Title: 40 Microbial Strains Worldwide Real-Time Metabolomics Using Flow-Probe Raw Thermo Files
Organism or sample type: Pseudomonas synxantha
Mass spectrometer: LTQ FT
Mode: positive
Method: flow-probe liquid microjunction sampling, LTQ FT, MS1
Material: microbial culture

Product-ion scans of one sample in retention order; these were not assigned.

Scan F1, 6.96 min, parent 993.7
861.5:7 862.5:5 863.5:8 864.5:3 879.5:20 880.5:11 881.5:3 931.6:5 932.5:3 948.5:3 956.5:4 957.5:3 962.5:4 973.2:4 974.5:100 975.0:20 975.6:51 976.6:19

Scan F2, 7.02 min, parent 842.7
560.2:10 692.3:14 710.3:9 735.1:18 795.3:14 796.4:10 797.4:10 798.4:9 805.4:14 806.3:8 811.4:15 823.3:100 823.9:25 824.5:43 825.6:11 826.2:10 827.1:10 828.1:11

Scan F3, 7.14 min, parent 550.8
219.2:24 237.1:100 238.1:15 239.0:40 240.1:6 293.1:18 298.3:19 475.4:20 476.5:7 493.2:9 521.3:6 531.2:9 532.1:23 532.8:9 533.4:16 535.5:8 540.5:14 541.5:11

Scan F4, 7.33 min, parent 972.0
735.2:22 752.4:20 821.3:20 838.4:25 839.3:36 934.4:62 935.3:28 936.2:45 940.0:21 942.2:34 943.7:20 947.8:22 952.1:98 952.7:100 953.5:80 954.5:58 955.5:29 956.4:24

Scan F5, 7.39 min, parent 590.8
233.2:11 237.1:11 251.1:20 265.2:51 309.3:11 321.2:32 515.4:19 523.9:10 537.4:74 538.1:37 546.3:15 571.4:35 572.4:23 573.3:29 580.3:14 580.9:100 581.4:38 582.1:16

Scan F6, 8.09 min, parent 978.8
849.4:8 857.5:24 858.5:13 865.4:10 879.5:7 905.5:12 918.9:9 919.6:11 920.5:8 932.4:8 942.5:8 946.4:8 948.2:15 950.6:7 958.4:18 959.4:18 960.5:100 961.5:38

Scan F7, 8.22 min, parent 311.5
94.8:44 96.8:39 106.9:35 108.9:45 110.9:33 121.0:82 123.0:33 135.0:99 149.0:61 163.1:35 219.1:64 237.1:87 247.2:33 255.0:39 265.2:32 283.1:36 293.0:100 294.0:41

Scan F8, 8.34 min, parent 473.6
199.0:19 199.9:100 201.0:11 213.0:11 267.1:50 268.0:32 269.0:7 281.1:14 323.2:7 335.2:42 336.2:16 337.2:15 417.3:7 454.3:6 455.2:20 456.2:8 463.7:11 464.7:11

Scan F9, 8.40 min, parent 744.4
461.3:10 602.2:9 603.4:91 679.5:9 683.4:11 699.6:17 700.5:30 701.4:16 707.5:14 715.6:10 720.2:19 721.7:12 725.3:72 726.2:100 727.3:24 728.2:19 729.3:9 734.4:18

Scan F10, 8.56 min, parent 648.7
440.3:4 440.9:8 441.4:4 505.4:6 581.1:5 581.8:9 582.8:7 590.2:51 590.9:100 591.9:14 592.8:23 593.5:5 629.4:5 630.3:6 631.4:9 634.3:6 637.9:28 638.6:31

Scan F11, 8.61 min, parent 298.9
211.0:6 227.0:6 231.1:7 239.1:6 243.2:9 253.0:9 254.1:5 255.0:7 256.1:6 257.1:8 268.0:7 270.0:11 271.0:45 272.0:5 274.8:7 280.1:100 281.0:37 282.2:24

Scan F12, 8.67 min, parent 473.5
199.0:20 199.9:100 201.0:10 213.0:11 267.1:51 268.0:34 269.1:8 281.1:15 323.1:8 335.2:44 336.1:16 337.2:16 417.1:7 454.2:7 455.1:21 456.2:10 463.6:11 464.6:10

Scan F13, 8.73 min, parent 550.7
219.2:19 237.1:100 238.2:15 239.0:37 293.2:19 298.3:21 299.4:5 313.2:7 475.3:18 476.6:7 493.2:7 522.2:6 531.1:9 532.0:25 533.2:22 540.5:18 541.3:11 542.2:6

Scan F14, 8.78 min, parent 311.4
94.9:44 96.9:36 107.0:37 109.0:39 110.9:31 120.9:80 123.0:31 134.9:86 149.0:55 163.1:33 219.2:63 237.1:78 265.1:27 282.1:33 283.1:32 293.0:100 294.1:50 301.8:31

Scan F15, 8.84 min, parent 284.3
94.9:9 96.9:7 109.0:5 121.0:6 135.0:7 227.1:4 229.0:4 238.2:5 239.1:6 241.1:6 255.1:5 256.0:100 257.0:4 265.1:8 266.0:26 266.9:16 268.1:7 269.0:6

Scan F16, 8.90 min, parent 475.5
199.9:50 200.9:45 201.9:100 267.1:20 268.0:28 269.0:60 270.1:35 283.2:14 335.1:15 336.1:23 337.2:53 338.2:22 339.3:19 433.2:35 457.1:47 458.1:27 465.6:27 466.9:15

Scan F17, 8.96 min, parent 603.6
265.2:31 279.3:14 321.3:13 347.3:15 348.3:12 543.1:30 574.2:17 576.3:22 584.3:26 585.3:100 586.3:44 587.3:26 588.2:48 588.9:22 589.5:21 593.2:43 594.1:57 595.1:21

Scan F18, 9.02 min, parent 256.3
85.8:100 109.0:2 152.0:5 169.0:3 187.0:3 199.0:2 200.0:4 201.0:3 213.0:5 215.0:3 226.1:3 227.1:3 228.0:4 229.0:3 237.1:3 238.1:47 239.0:11 240.0:2

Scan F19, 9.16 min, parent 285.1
105.9:3 213.0:3 228.1:2 229.0:6 238.2:2 239.1:4 241.1:3 242.1:2 242.9:4 254.9:2 256.0:100 257.0:11 266.1:21 267.0:18 268.1:8 268.9:80 275.0:2 284.9:2

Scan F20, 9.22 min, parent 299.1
211.0:6 227.1:10 231.1:8 239.0:7 243.2:9 253.1:7 254.1:9 255.1:9 256.0:7 257.0:9 268.1:8 270.1:14 271.0:51 272.1:14 280.1:100 281.0:45 282.1:31 289.7:7

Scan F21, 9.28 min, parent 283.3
94.9:21 96.9:13 109.0:12 121.0:15 135.0:14 149.0:10 227.0:13 237.1:9 239.1:9 241.0:11 254.0:13 254.9:15 256.0:12 264.1:25 264.9:100 266.0:53 267.0:80 268.0:25

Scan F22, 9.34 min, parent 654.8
378.3:14 379.3:21 532.3:17 546.2:35 575.0:16 580.6:25 581.4:12 588.8:17 589.8:87 590.5:13 597.8:13 598.9:45 609.3:14 635.3:100 636.4:51 637.4:42 639.3:12 644.5:17

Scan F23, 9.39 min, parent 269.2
135.9:8 199.0:10 199.9:18 200.9:22 212.9:7 213.9:9 222.2:6 226.9:7 240.0:9 241.1:18 250.1:10 250.9:34 251.9:20 252.9:100 253.9:25 254.8:19 255.9:6 268.9:6

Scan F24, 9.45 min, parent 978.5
849.6:7 857.5:22 858.5:14 865.5:11 879.5:11 905.5:13 919.4:14 920.5:7 932.5:7 946.2:7 948.5:16 950.4:8 954.4:6 955.4:7 958.5:29 959.5:23 960.5:100 961.5:34

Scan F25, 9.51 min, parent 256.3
85.8:100 94.9:2 152.0:6 169.1:3 173.0:2 187.0:3 200.0:4 211.0:3 212.9:4 214.9:2 226.1:3 227.0:5 228.0:4 229.0:3 237.1:3 238.1:49 238.9:13 240.0:2

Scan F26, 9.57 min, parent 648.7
440.3:3 440.9:7 505.4:4 581.3:6 582.1:7 583.1:6 589.9:8 590.6:100 591.7:20 592.8:22 593.5:4 629.2:7 630.2:5 631.3:7 634.5:5 637.9:21 638.5:21 639.2:7

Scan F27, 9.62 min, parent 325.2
135.0:26 145.0:35 162.9:60 213.1:29 233.2:30 251.2:30 271.0:44 280.1:34 281.2:33 282.1:25 288.7:40 296.0:34 297.2:51 298.0:28 306.1:41 307.0:92 308.1:100 316.1:39

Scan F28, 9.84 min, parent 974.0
838.4:31 861.4:58 862.5:22 928.4:25 930.5:23 936.2:48 937.4:22 938.7:22 940.8:25 942.7:47 943.5:23 953.1:23 954.3:100 955.0:26 955.6:55 956.5:96 957.7:53 958.8:35

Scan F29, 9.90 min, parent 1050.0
863.2:42 863.7:36 939.6:32 947.8:41 959.1:33 961.2:37 965.4:31 997.4:53 1000.4:31 1022.3:39 1026.7:55 1027.4:32 1030.6:100 1031.3:45 1031.9:75 1032.8:46 1033.9:77 1034.8:50

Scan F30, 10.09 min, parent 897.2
563.4:38 564.6:12 830.4:11 842.5:12 849.5:13 850.5:13 852.5:11 864.3:11 865.3:15 867.5:14 868.4:10 872.8:12 877.3:52 877.8:27 878.5:63 879.6:100 880.8:32 881.9:13

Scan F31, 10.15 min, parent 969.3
735.3:14 838.2:10 841.6:12 863.2:10 877.6:10 925.4:12 931.4:10 933.7:10 934.5:13 936.1:100 947.5:18 949.5:36 950.6:42 951.6:18 952.5:16 954.0:24 954.6:23 955.6:13

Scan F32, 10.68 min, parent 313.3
94.9:12 108.9:13 123.0:10 201.0:11 229.0:23 239.2:17 257.1:25 258.0:8 266.2:8 269.0:9 270.1:7 284.0:15 285.1:14 294.0:13 295.0:40 296.2:100 297.2:12 304.0:10

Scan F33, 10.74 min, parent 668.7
283.2:49 311.3:63 312.4:14 349.3:17 602.5:15 603.3:67 604.1:65 605.1:29 631.3:32 632.4:15 649.3:86 650.4:48 651.3:27 652.2:100 653.2:57 654.2:32 657.8:23 658.6:53

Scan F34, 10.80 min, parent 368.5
114.9:12 157.0:3 281.1:3 306.2:7 312.2:3 323.2:4 325.1:6 327.1:4 339.1:5 340.1:4 341.1:4 349.2:20 350.2:11 351.2:100 352.3:3 354.0:3 358.8:4 359.7:5

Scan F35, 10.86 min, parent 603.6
265.1:30 279.3:12 321.3:11 347.2:12 543.1:15 573.2:12 574.2:16 576.3:20 584.3:18 585.3:100 586.3:60 587.3:16 587.8:14 588.3:35 589.1:32 593.3:51 594.2:59 595.1:16

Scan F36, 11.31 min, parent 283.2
94.9:17 96.9:11 107.0:8 109.0:12 121.0:13 135.0:12 149.0:11 227.0:12 238.1:8 241.0:10 254.0:11 255.1:14 264.1:25 264.9:100 266.0:54 267.0:73 268.0:25 268.9:8

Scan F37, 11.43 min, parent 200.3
85.9:8 130.8:15 131.8:100 132.8:10 135.0:6 143.8:42 144.8:15 148.8:8 149.8:54 156.9:5 158.8:10 161.8:31 162.8:6 171.9:6 172.9:6 181.8:16 182.9:17 184.9:16

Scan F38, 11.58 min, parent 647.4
440.4:9 440.9:2 504.9:4 537.4:2 573.4:2 580.9:6 581.4:5 582.0:3 582.7:3 590.1:100 591.0:16 628.4:3 637.5:23 638.1:8

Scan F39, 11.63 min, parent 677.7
331.3:3 335.3:3 359.3:11 360.4:3 377.3:100 378.3:20 395.3:38 396.3:7 596.2:3 613.3:3 614.1:3 658.4:5 659.3:79 660.4:25 661.4:3 662.2:7 663.2:5 667.1:4

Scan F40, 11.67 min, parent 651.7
333.3:6 351.3:42 352.3:6 359.3:7 369.3:17 377.2:65 378.3:14 379.3:6 395.3:26 396.3:5 586.3:6 593.4:7 632.3:6 633.3:100 634.4:28 635.4:7 636.2:8 641.4:7

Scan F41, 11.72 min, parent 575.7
219.1:18 237.1:88 247.2:27 251.3:11 265.2:100 293.2:13 321.2:46 501.4:43 517.8:11 546.2:13 556.1:12 557.1:48 557.8:11 558.4:15 565.3:27 565.9:32 566.4:13 567.1:14

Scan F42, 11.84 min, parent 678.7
335.4:2 359.3:8 360.3:3 377.3:93 378.3:25 379.3:6 395.2:35 396.2:9 397.4:3 596.2:2 613.1:2 614.3:3 659.4:100 660.4:32 661.4:11 662.4:4 662.9:3 663.5:5

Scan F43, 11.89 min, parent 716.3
431.2:9 433.4:5 574.9:5 575.4:100 601.5:3 631.2:3 650.1:5 650.7:4 651.3:9 652.1:8 671.3:7 696.4:15 697.4:18 698.4:15 699.3:10 700.2:6 701.2:7 702.3:4

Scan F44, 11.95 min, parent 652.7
333.3:3 351.3:33 352.3:9 359.4:4 369.3:12 377.3:50 378.3:13 379.3:5 395.3:19 396.3:4 587.4:3 607.4:4 633.3:100 634.4:34 635.5:6 636.6:6 637.6:3 642.2:5

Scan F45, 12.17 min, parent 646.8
383.9:2 440.4:15 496.3:3 504.9:8 537.4:5 538.2:2 573.4:3 580.9:12 581.4:8 582.1:7 589.9:100 590.5:54 591.1:13 628.3:5 629.2:5 631.3:3 637.5:35 638.4:2

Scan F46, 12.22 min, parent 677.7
331.3:3 335.4:3 359.3:12 360.3:3 377.2:100 378.2:23 395.3:39 396.3:8 613.3:4 641.4:3 658.8:13 659.4:74 660.4:23 661.4:4 662.3:6 662.9:4 666.9:2 667.6:3

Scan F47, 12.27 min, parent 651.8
333.2:6 351.3:44 352.3:8 359.3:7 369.3:16 377.3:66 378.2:13 379.3:7 395.3:26 586.2:6 594.0:7 632.5:10 633.4:100 634.4:25 635.4:10 636.3:6 637.2:5 641.3:8

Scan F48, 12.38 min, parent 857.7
335.3:2 607.4:3 661.5:100 662.5:39 673.4:16 674.4:7 675.5:4 825.5:19 826.5:11 827.5:3 828.5:2 838.2:3 839.3:11 840.0:2 840.6:4 842.5:8 843.5:3

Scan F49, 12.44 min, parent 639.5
433.3:25 572.8:24 573.8:43 581.2:37 581.9:74 582.4:52 583.0:100 583.6:43 589.9:51 590.5:32 594.5:14 595.5:17 620.3:20 621.3:35 622.2:17 629.2:56 629.8:54 630.5:38

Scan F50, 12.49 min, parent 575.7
219.2:20 237.1:81 247.2:24 265.2:100 293.2:11 321.2:42 501.4:41 502.5:11 517.8:11 519.3:14 546.1:9 556.2:11 557.2:47 558.2:32 559.3:9 565.3:31 565.9:15 566.6:27

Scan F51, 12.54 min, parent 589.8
251.1:17 265.2:52 306.2:21 309.3:19 321.2:18 515.4:15 523.4:28 537.3:100 538.0:48 546.1:14 570.3:13 571.3:95 572.3:56 575.1:18 579.3:17 580.2:28 580.8:63 581.4:20

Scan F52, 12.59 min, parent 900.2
772.4:21 797.9:36 830.5:41 842.6:72 853.2:17 854.3:26 858.8:23 862.5:16 869.9:18 876.7:16 877.8:21 878.8:26 880.5:93 881.6:100 882.7:60 883.8:16 884.6:27 886.4:19

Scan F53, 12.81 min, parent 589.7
251.1:16 265.2:48 306.2:19 309.4:15 321.2:18 457.1:15 515.4:13 523.4:33 537.3:99 537.9:40 546.4:23 570.3:23 571.4:100 572.4:41 575.0:16 579.3:20 579.8:18 580.8:77

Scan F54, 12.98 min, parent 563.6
233.2:8 239.0:9 251.2:9 280.0:21 281.3:13 306.1:29 307.2:6 409.2:5 476.3:6 476.8:5 477.3:9 477.9:4 544.6:16 545.3:100 546.3:38 553.3:6 554.2:19 555.1:8

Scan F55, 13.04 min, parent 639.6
433.3:14 530.2:11 572.8:16 573.7:21 574.5:11 581.9:73 582.8:100 583.6:36 589.9:42 590.4:19 594.4:11 595.5:15 620.3:15 621.3:29 622.4:9 629.4:54 630.2:62 631.2:11

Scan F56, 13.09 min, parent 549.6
219.2:25 237.1:100 238.2:15 239.1:41 293.3:14 298.4:37 313.3:12 475.3:21 476.4:9 514.0:10 520.4:9 530.2:25 531.2:41 532.1:48 534.4:9 535.4:11 539.4:16 540.2:12

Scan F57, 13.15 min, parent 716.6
433.4:6 575.4:100 576.5:15 601.4:5 650.6:9 651.3:7 652.1:11 671.4:6 672.4:6 693.3:4 697.2:20 697.8:8 698.4:17 699.3:20 700.3:8 701.5:5 702.5:6 706.6:5

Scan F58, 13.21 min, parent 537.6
262.2:5 280.1:48 281.1:8 409.2:4 450.3:5 475.3:5 477.1:3 480.8:5 507.3:4 508.2:5 518.2:9 519.3:100 520.3:38 523.9:3 527.2:6 527.9:4 528.4:4 529.1:3

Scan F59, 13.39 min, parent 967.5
735.2:17 863.3:15 877.7:11 934.0:28 936.0:100 936.7:50 939.5:22 940.5:13 942.7:22 944.3:11 947.2:36 947.8:28 948.6:43 949.7:31 950.6:32 951.9:25 952.7:21 954.0:38

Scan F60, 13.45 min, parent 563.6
233.3:5 239.0:8 251.2:7 280.1:20 281.2:14 282.4:4 306.1:25 307.2:5 409.2:4 476.2:5 477.1:13 534.3:4 544.2:6 545.3:100 546.3:34 553.3:6 554.2:11 554.9:4
